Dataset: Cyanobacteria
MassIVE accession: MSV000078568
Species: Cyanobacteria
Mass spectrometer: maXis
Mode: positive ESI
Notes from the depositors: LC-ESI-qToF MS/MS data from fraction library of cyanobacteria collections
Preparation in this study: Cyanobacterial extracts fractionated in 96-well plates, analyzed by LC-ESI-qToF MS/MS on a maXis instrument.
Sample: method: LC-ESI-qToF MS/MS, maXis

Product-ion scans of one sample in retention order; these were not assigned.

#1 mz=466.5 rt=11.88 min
mz        RA
47.0      3
125.7     4
151.7     4
227.0     6
242.2     3
242.3     3
251.9     4
263.1     4
296.3     3
323.7     4
355.0     3
362.9     7
393.1     4
400.9     4
463.8     3
464.5     4
466.5     100
466.6     4

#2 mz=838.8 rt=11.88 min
mz        RA
85.6      6
91.0      7
159.0     19
171.0     5
176.1     5
227.0     100
228.0     8
294.9     7
362.9     9
430.9     27
498.9     10
566.9     19
634.9     19
636.9     5
702.9     29
770.9     8
838.6     6
838.9     7

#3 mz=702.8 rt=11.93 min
mz        RA
91.0      7
147.1     7
159.0     21
227.0     59
228.0     12
294.9     18
362.9     26
430.9     100
432.9     8
496.9     9
498.9     20
499.9     8
566.9     14
692.0     7
699.0     13
699.5     13
702.4     9
702.9     8

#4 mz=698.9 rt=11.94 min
mz        RA
113.9     6
144.0     8
159.0     35
191.1     6
220.5     8
227.0     100
227.9     11
294.9     7
312.3     8
357.1     7
362.9     14
430.9     60
498.9     20
566.9     40
567.9     8
634.9     19
696.7     9
699.0     31

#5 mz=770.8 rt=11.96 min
mz        RA
48.6      9
108.1     21
159.0     43
227.0     100
245.2     8
311.2     8
349.2     8
362.9     26
430.9     31
437.3     8
498.9     31
499.9     13
566.9     38
567.9     10
634.9     17
702.9     8
704.9     8
770.8     12

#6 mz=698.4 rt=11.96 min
mz        RA
91.0      9
159.0     16
196.3     9
201.0     8
227.0     100
228.0     9
252.9     9
269.9     9
362.9     21
430.9     34
431.9     9
498.9     24
566.9     40
634.9     12
695.0     8
696.5     11
698.5     24
698.6     12

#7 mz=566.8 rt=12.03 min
mz        RA
159.0     18
213.6     4
225.2     4
227.0     100
228.0     7
294.9     29
362.9     91
363.9     8
430.9     49
432.9     5
466.5     4
498.9     11
520.6     4
522.3     7
564.6     11
564.6     8
566.6     8
566.9     5

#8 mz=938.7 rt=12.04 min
mz        RA
159.0     17
171.3     11
227.0     100
269.0     12
277.2     15
292.1     11
301.0     11
311.9     12
362.9     36
430.9     51
498.9     17
566.9     20
634.9     18
702.9     25
770.9     13
838.8     22
868.6     11
935.5     12

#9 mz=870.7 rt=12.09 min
mz        RA
97.9      9
159.0     15
163.1     9
171.0     9
217.1     8
227.0     100
362.9     15
421.9     10
430.9     43
431.9     9
467.3     9
490.9     9
498.9     24
634.9     11
702.9     13
704.9     13
838.8     10
867.6     27

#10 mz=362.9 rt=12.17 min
mz        RA
61.0      2
72.5      2
78.1      2
89.3      2
91.0      4
93.9      4
159.0     56
161.0     3
227.0     100
228.0     3
263.1     4
306.9     3
360.2     4
360.3     2
361.2     3
362.7     2
363.2     4
363.2     5

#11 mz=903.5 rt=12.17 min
mz        RA
227.0     100
294.9     15
362.9     46
430.9     38
498.9     37
538.3     17
539.3     18
565.2     19
566.2     19
566.9     20
575.3     15
607.3     17
625.3     20
634.9     66
702.9     40
770.9     52
771.9     18
903.6     34

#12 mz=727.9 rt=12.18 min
mz        RA
175.1     3
205.0     3
227.0     11
266.0     3
328.2     4
362.9     3
430.9     3
437.2     3
556.9     3
616.9     3
644.5     3
683.9     3
685.4     100
686.4     48
687.4     15
703.5     4
727.7     5
728.0     5

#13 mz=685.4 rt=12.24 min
mz        RA
144.1     3
159.0     5
190.9     3
201.0     3
225.1     3
227.0     9
299.2     3
362.9     3
379.9     3
385.3     3
430.9     4
583.5     3
614.9     3
682.5     3
685.3     3
685.4     100
685.6     7
685.6     3

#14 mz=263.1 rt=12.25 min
mz        RA
97.1      6
110.2     8
119.8     8
122.1     6
130.0     6
144.1     6
172.4     6
201.8     7
206.3     6
214.6     7
228.7     6
242.9     5
252.9     6
261.0     6
261.1     54
261.2     8
263.1     100
263.2     13

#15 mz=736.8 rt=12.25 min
mz        RA
124.3     8
152.8     8
159.0     32
227.0     100
228.0     8
264.9     7
362.9     20
363.9     11
430.9     29
447.9     9
498.9     18
521.2     9
566.9     15
598.8     8
603.5     9
666.8     9
733.0     10
736.5     11

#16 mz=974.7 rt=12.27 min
mz        RA
159.0     16
216.9     9
225.1     10
227.0     100
294.9     16
362.9     46
363.9     10
430.9     23
466.5     19
466.6     11
467.5     18
498.9     18
566.9     28
634.9     10
702.9     35
770.9     18
833.8     10
838.8     31

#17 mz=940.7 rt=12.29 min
mz        RA
136.9     9
157.2     10
159.0     10
227.0     100
229.0     9
242.9     11
277.1     10
283.9     9
294.9     14
362.9     27
421.3     10
430.9     31
498.9     14
615.9     13
637.3     9
685.5     10
702.9     15
770.9     16

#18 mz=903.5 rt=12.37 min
mz        RA
227.0     49
362.9     9
498.9     11
503.2     9
537.2     11
538.3     22
539.3     10
565.3     19
566.3     9
566.9     8
581.3     8
607.3     8
625.3     22
634.9     12
702.9     15
770.9     17
886.6     7
903.6     100

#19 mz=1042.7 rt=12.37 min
mz        RA
104.7     10
159.0     17
227.0     100
294.9     12
362.9     34
430.9     25
498.9     13
566.9     18
634.9     14
635.9     10
702.9     20
770.8     27
827.6     10
838.8     12
906.8     17
907.8     11
940.8     13
1001.8    10

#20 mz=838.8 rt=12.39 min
mz        RA
159.0     15
227.0     100
228.0     9
229.0     8
362.9     25
430.9     35
432.9     6
498.9     21
499.9     7
566.9     59
634.9     45
702.9     40
703.9     12
704.9     5
770.9     9
772.9     6
838.6     7
838.8     13

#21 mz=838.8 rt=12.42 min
mz        RA
159.0     19
227.0     100
228.0     8
229.0     8
294.9     6
362.9     24
364.9     7
430.9     22
431.9     8
498.9     18
566.9     34
567.9     9
568.9     10
634.9     12
635.9     9
702.9     29
770.8     11
771.9     9

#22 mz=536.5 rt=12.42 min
mz        RA
159.0     8
186.2     8
227.0     11
240.3     9
282.3     8
282.3     15
284.3     24
285.3     8
336.9     8
362.9     8
420.8     8
451.8     8
482.6     8
501.7     8
533.3     9
533.5     11
533.8     12
536.6     100

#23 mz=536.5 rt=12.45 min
mz        RA
129.0     5
157.0     7
161.0     5
256.3     5
284.3     17
286.3     6
321.1     5
329.2     6
362.9     6
453.8     5
495.4     5
511.3     6
527.0     5
533.4     6
533.6     5
534.3     8
534.6     15
536.6     100

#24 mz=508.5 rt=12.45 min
mz        RA
94.1      5
159.0     11
227.0     6
232.6     7
242.2     5
284.3     6
341.2     6
371.2     8
389.2     11
437.1     5
437.2     6
439.2     7
470.3     6
505.4     5
505.5     6
506.5     7
508.4     5
508.6     100

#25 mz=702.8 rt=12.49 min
mz        RA
91.3      6
157.1     6
159.0     30
226.8     6
227.0     100
295.1     6
362.9     28
430.9     83
431.9     9
443.2     5
483.5     7
494.6     6
498.9     37
500.9     7
566.9     23
617.6     6
699.5     9
702.5     6
